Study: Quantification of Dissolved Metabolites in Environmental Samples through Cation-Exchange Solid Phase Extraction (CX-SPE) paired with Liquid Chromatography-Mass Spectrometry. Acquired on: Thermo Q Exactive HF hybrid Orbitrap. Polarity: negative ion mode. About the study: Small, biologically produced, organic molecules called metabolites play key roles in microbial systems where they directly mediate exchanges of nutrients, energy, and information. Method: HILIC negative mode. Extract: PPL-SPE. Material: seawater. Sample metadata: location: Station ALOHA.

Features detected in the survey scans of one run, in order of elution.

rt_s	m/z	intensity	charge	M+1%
8	162.030	4.0e4	-	-
8	126.019	3.7e4	-	-
9	98.024	2.6e5	-	-
9	112.998	2.0e5	-	-
9	121.044	1.7e5	-	-
9	115.003	1.7e5	-	-
9	112.985	1.4e5	-	-
9	99.055	1.4e5	-	-
9	165.019	1.4e5	-	-
9	87.019	1.1e5	-	-
9	88.987	9.6e4	-	-
9	115.039	9.0e4	-	-
9	103.003	7.5e4	-	-
9	195.906	7.1e4	-	-
9	116.034	5.7e4	-	-
9	101.035	5.5e4	-	-
9	102.019	5.3e4	-	-
9	99.008	5.1e4	-	-
9	68.024	4.2e4	-	-
10	122.035	2.7e5	-	-
10	169.834	6.3e4	-	-
11	337.331	8.8e4	-	-
11	178.054	6.3e4	-	-
11	257.240	5.2e4	-	-
11	82.960	5.1e4	-	-
12	61.017	1.2e5	-	-
12	167.836	4.7e4	-	-
12	217.073	4.2e4	-	-
13	128.034	8.6e4	-	-
14	172.062	2.7e5	-	-
14	187.062	2.3e5	-	-
14	61.002	2.2e5	-	-
14	160.051	2.0e5	-	-
14	216.089	1.9e5	-	-
14	119.024	1.9e5	-	-
14	116.934	1.8e5	-	-
14	200.094	1.8e5	-	-
14	133.040	1.6e5	-	-
14	183.067	1.4e5	-	-
14	174.067	1.3e5	-	-
14	142.040	1.2e5	-	-
14	204.089	1.1e5	-	-
14	158.072	1.1e5	-	-
14	205.073	1.0e5	-	-
14	196.064	1.0e5	-	-
14	122.071	9.3e4	-	-
14	243.100	9.0e4	-	-
14	176.082	8.4e4	-	-
14	154.061	8.2e4	-	-
14	218.105	8.1e4	-	-
14	151.051	7.9e4	-	-
14	240.089	7.8e4	-	-
14	255.100	7.8e4	-	-
14	227.105	7.1e4	-	-
14	251.105	6.9e4	-	-
14	212.019	6.7e4	-	-
14	172.051	6.5e4	-	-
14	199.062	6.2e4	-	-
14	207.089	5.9e4	-	-
14	220.084	5.6e4	-	-
14	192.077	5.5e4	-	-
14	218.068	5.4e4	-	-
14	232.084	5.4e4	-	-
14	176.094	5.3e4	-	-
14	257.116	5.3e4	-	-
14	189.089	5.3e4	-	-
14	230.068	5.1e4	-	-
14	103.029	5.0e4	-	-
14	226.074	4.8e4	-	-
14	244.084	4.7e4	-	-
14	199.098	4.6e4	-	-
14	179.093	4.6e4	-	-
14	170.047	4.5e4	-	-
14	180.078	4.5e4	-	-
14	266.117	4.4e4	-	-
14	188.082	4.2e4	-	-
14	215.068	4.2e4	-	-
14	278.117	4.0e4	-	-
14	181.052	3.9e4	-	-
14	270.111	3.9e4	-	-
15	177.078	2.7e5	-	-
15	146.072	2.7e5	-	-
15	121.040	2.7e5	-	-
15	149.046	2.4e5	-	-
15	173.083	2.4e5	-	-
15	97.040	2.4e5	-	-
15	198.078	2.3e5	-	-
15	116.024	2.1e5	-	-
15	162.078	1.8e5	-	-
15	190.073	1.7e5	-	-
15	96.008	1.6e5	-	-
15	184.062	1.5e5	-	-
15	174.078	1.4e5	-	-
15	225.089	1.4e5	-	-
15	160.062	1.3e5	-	-
15	165.078	1.2e5	-	-
15	210.079	1.2e5	-	-
15	191.094	1.1e5	-	-
15	137.046	1.0e5	-	-
15	148.062	9.6e4	-	-
15	164.082	9.4e4	-	-
15	179.057	9.0e4	-	-
15	139.051	8.9e4	-	-
15	191.057	8.5e4	-	-
15	237.090	8.0e4	-	-
15	185.046	7.8e4	-	-
15	187.073	7.5e4	-	-
15	121.059	7.5e4	-	-
15	169.052	7.3e4	-	-
15	149.083	7.2e4	-	-
15	147.031	7.0e4	-	-
15	95.060	6.9e4	-	-
15	197.083	5.6e4	-	-
15	158.035	5.4e4	-	-
15	115.050	5.3e4	-	-
15	240.101	5.1e4	-	-
15	182.047	5.0e4	-	-
15	223.074	4.7e4	-	-
15	119.048	4.4e4	-	-
15	190.062	4.3e4	-	-
16	99.019	2.6e5	-	-
16	67.029	2.6e5	-	-
16	161.046	1.6e5	-	-
16	111.019	1.6e5	-	-
16	104.024	1.3e5	-	-
16	94.040	1.1e5	-	-
16	84.019	1.1e5	-	-
16	109.051	1.1e5	-	-
16	146.046	7.0e4	-	-
16	137.071	5.0e4	-	-
16	115.014	4.9e4	-	-
17	201.089	8.3e4	-	-
17	61.036	5.9e4	-	-
17	257.940	3.8e4	-	-
18	122.024	4.7e4	-	-
18	192.089	3.8e4	-	-
18	225.077	3.8e4	-	-
19	212.132	6.8e4	-	-
19	227.405	3.9e4	-	-
19	206.163	7.4e4	-	-
22	342.136	3.9e4	-	-
23	162.960	5.6e4	-	-
23	61.005	3.9e4	-	-
24	272.019	1.5e5	-	-
24	355.099	1.2e5	-	-
24	241.218	4.9e4	-	-
25	117.091	6.2e4	-	-
26	167.053	1.1e5	-	-
26	95.975	9.6e4	-	-
26	184.109	6.1e4	-	-
26	260.130	4.2e4	-	-
26	471.944	3.8e4	-	-
26	111.044	3.7e4	-	-
27	148.952	2.1e5	-	-
27	110.024	1.1e5	-	-
27	188.939	8.8e4	-	-
27	241.085	5.5e4	-	-
27	215.105	4.8e4	-	-
27	254.105	4.0e4	-	-
27	145.983	3.7e4	-	-
28	212.018	5.4e4	-	-
28	64.006	3.9e4	-	-
29	61.027	5.1e4	-	-
29	250.145	4.5e4	-	-
30	61.017	9.7e4	-	-
30	328.156	5.1e4	-	-
30	100.960	4.6e4	-	-
30	420.170	4.0e4	-	-
30	386.183	3.8e4	-	-
30	228.205	3.7e4	-	-
31	119.034	5.3e4	-	-
33	76.003	9.0e4	-	-
35	72.008	1.7e5	-	-
36	173.046	1.7e5	-	-
36	123.067	1.5e5	-	-
36	135.056	1.5e5	-	-
36	146.035	1.4e5	-	-
36	212.132	1.2e5	-	-
36	211.074	9.5e4	-	-
36	93.019	8.7e4	-	-
36	230.105	7.8e4	-	-
36	61.027	7.4e4	-	-
36	211.912	7.3e4	-	-
36	212.237	7.1e4	-	-
36	252.101	6.1e4	-	-
36	149.054	5.5e4	-	-
36	134.054	5.4e4	-	-
36	164.035	5.3e4	-	-
36	61.009	4.5e4	-	-
36	143.071	4.4e4	-	-
36	63.961	4.2e4	-	-
36	155.045	3.8e4	-	-
37	100.039	2.2e5	-	-
37	92.050	1.6e5	-	-
37	283.639	9.5e4	-	-
37	312.012	8.5e4	-	-
37	136.991	6.2e4	-	-
37	111.008	4.7e4	-	-
37	139.975	4.4e4	-	-
37	226.010	4.4e4	-	-
37	164.065	3.9e4	-	-
38	61.998	8.9e4	-	-
38	212.877	8.7e4	-	-
38	211.277	8.6e4	-	-
38	339.905	5.1e4	-	-
38	144.975	4.0e4	-	-
39	61.116	2.1e5	-	-
39	85.040	1.3e5	-	-
39	248.054	9.8e4	-	-
39	212.016	8.5e4	-	-
39	227.381	5.5e4	-	-
39	166.957	5.3e4	-	-
39	228.205	3.9e4	-	-
40	134.071	2.6e5	-	-
40	79.029	1.3e5	-	-
40	167.053	1.2e5	-	-
40	94.040	1.1e5	-	-
40	127.050	1.1e5	-	-
40	84.027	1.0e5	-	-
40	84.044	9.7e4	-	-
40	66.017	7.6e4	-	-
40	178.073	7.5e4	-	-
40	148.113	7.0e4	-	-
40	164.057	6.8e4	-	-
40	139.062	6.3e4	-	-
40	61.005	6.1e4	-	-
40	180.078	5.7e4	-	-
40	170.101	5.5e4	-	-
40	281.249	5.4e4	-	-
40	124.059	4.6e4	-	-
40	137.054	4.5e4	-	-
40	248.080	4.4e4	-	-
40	181.073	4.3e4	-	-
40	170.082	3.7e4	-	-
40	96.969	3.7e4	-	-
40	326.188	5.0e4	-	-
40	167.836	4.8e4	-	-
40	173.957	4.2e4	-	-
41	73.028	2.2e5	-	-
42	157.012	5.4e4	-	-
42	129.030	5.4e4	-	-
42	312.173	4.6e4	-	-
42	147.019	4.4e4	-	-
43	238.128	8.9e4	-	-
43	156.066	7.2e4	-	-
43	283.629	6.2e4	-	-
43	93.019	5.7e4	-	-
43	471.944	4.6e4	-	-
43	132.020	4.5e4	-	-
43	265.158	4.3e4	-	-
44	123.901	7.9e4	-	-
44	227.376	4.7e4	-	-
44	239.113	4.7e4	-	-
44	217.073	4.3e4	-	-
44	168.030	3.8e4	-	-
45	189.078	2.2e5	1	11
45	125.035	1.5e5	-	-
45	185.083	1.5e5	-	-
45	196.065	1.1e5	-	-
45	156.056	1.1e5	-	-
45	188.094	1.0e5	-	-
45	164.046	9.7e4	-	-
45	212.134	8.0e4	-	-
45	193.073	8.0e4	-	-
45	138.030	7.9e4	-	-
45	176.057	7.8e4	-	-
45	150.030	7.7e4	-	-
45	149.083	7.3e4	-	-
45	146.046	7.3e4	-	-
45	178.062	6.9e4	-	-
45	125.071	6.3e4	-	-
45	242.105	6.2e4	-	-
45	112.051	5.0e4	-	-
45	223.073	4.3e4	-	-
45	189.089	4.2e4	-	-
45	149.035	4.2e4	-	-
45	160.070	4.0e4	-	-
45	119.036	4.0e4	-	-
46	93.008	2.7e5	-	-
46	135.067	2.1e5	-	-
46	202.074	1.8e5	-	-
46	119.061	1.8e5	-	-
46	158.047	1.2e5	-	-
46	152.046	1.1e5	-	-
46	151.062	1.1e5	-	-
46	133.059	1.0e5	-	-
46	239.105	9.9e4	-	-
46	140.046	9.6e4	-	-
46	115.029	9.4e4	-	-
46	117.045	9.4e4	-	-
46	137.046	8.9e4	-	-
46	92.032	8.8e4	-	-
46	134.059	8.1e4	-	-
46	200.057	7.4e4	-	-
46	155.036	6.9e4	-	-
46	93.045	6.8e4	-	-
46	110.071	6.7e4	-	-
46	215.105	6.4e4	-	-
46	229.085	6.0e4	-	-
46	176.046	5.6e4	-	-
46	252.101	5.2e4	-	-
46	240.089	4.8e4	-	-
46	179.093	4.7e4	-	-
46	131.061	4.4e4	-	-
46	108.045	4.2e4	-	-
46	103.029	4.2e4	-	-
46	162.030	4.1e4	-	-
46	158.054	3.8e4	-	-
46	219.089	3.7e4	-	-
47	205.073	7.2e4	-	-
47	115.014	3.8e4	-	-
48	61.018	8.9e4	-	-
48	134.864	6.8e4	-	-
48	203.057	4.8e4	-	-
48	228.205	4.5e4	-	-
50	238.109	2.4e5	-	-
50	212.016	6.6e4	-	-
50	227.371	5.1e4	-	-
50	122.024	5.0e4	-	-
51	101.060	1.4e5	-	-
51	212.019	8.3e4	-	-
51	146.024	7.0e4	-	-
51	64.006	4.0e4	-	-
52	381.204	1.2e5	1	26
52	241.218	5.4e4	-	-
52	395.092	4.0e4	-	-
53	132.867	1.0e5	-	-
53	211.911	5.8e4	-	-
53	172.142	4.1e4	-	-
54	100.039	1.9e5	-	-
54	228.932	4.3e4	-	-
54	113.060	4.1e4	-	-
55	133.065	5.2e4	-	-
55	123.030	4.8e4	-	-
55	93.019	4.0e4	-	-
57	208.934	8.5e4	-	-
57	226.010	4.6e4	-	-
57	94.004	5.8e4	-	-
57	135.019	4.0e4	-	-
58	90.009	2.5e5	-	-
58	76.987	1.0e5	-	-
58	172.070	4.6e4	-	-
60	93.972	4.3e4	-	-
60	222.970	4.2e4	-	-
60	109.941	4.1e4	-	-
62	167.053	1.2e5	-	-
62	152.071	4.7e4	-	-
63	119.034	5.7e4	-	-
63	211.912	4.4e4	-	-
63	96.044	4.1e4	-	-
64	207.050	3.8e4	-	-
64	421.170	3.7e4	-	-
65	378.146	5.5e4	-	-
65	147.019	3.9e4	-	-
66	473.284	8.3e4	-	-
67	224.013	1.1e5	-	-
67	112.039	7.5e4	-	-
67	217.073	3.9e4	-	-
67	82.048	3.7e4	-	-
68	420.171	4.9e4	-	-
68	218.068	4.2e4	-	-
70	61.027	6.0e4	-	-
71	98.035	1.2e5	-	-
71	232.084	4.4e4	-	-
71	244.084	3.9e4	-	-
71	96.019	3.7e4	-	-
72	260.130	4.3e4	-	-
72	100.960	3.9e4	-	-
73	211.074	6.3e4	-	-
73	170.046	4.1e4	-	-
73	107.060	4.0e4	-	-
73	127.076	3.9e4	-	-
74	235.122	1.3e5	-	-
74	167.836	3.8e4	-	-
75	117.055	4.7e4	-	-
76	312.173	4.3e4	-	-
77	172.957	2.6e5	-	-
77	232.925	4.0e4	-	-
78	115.014	4.2e4	-	-
78	83.043	4.1e4	-	-
78	170.082	3.7e4	-	-
79	76.003	6.0e4	-	-
79	135.019	4.9e4	-	-
79	471.944	4.3e4	-	-
79	139.062	3.7e4	-	-
80	297.154	8.6e4	-	-
80	64.000	6.5e4	-	-
80	210.932	4.1e4	-	-
81	116.024	2.3e5	-	-
81	161.083	2.1e5	-	-
81	69.008	2.0e5	-	-
81	160.062	1.4e5	-	-
81	174.078	1.4e5	-	-
81	104.024	1.3e5	-	-
81	135.030	1.2e5	-	-
81	94.040	1.2e5	-	-
81	199.074	1.0e5	-	-
81	149.083	8.1e4	-	-
81	155.035	6.6e4	-	-
81	117.020	6.3e4	-	-
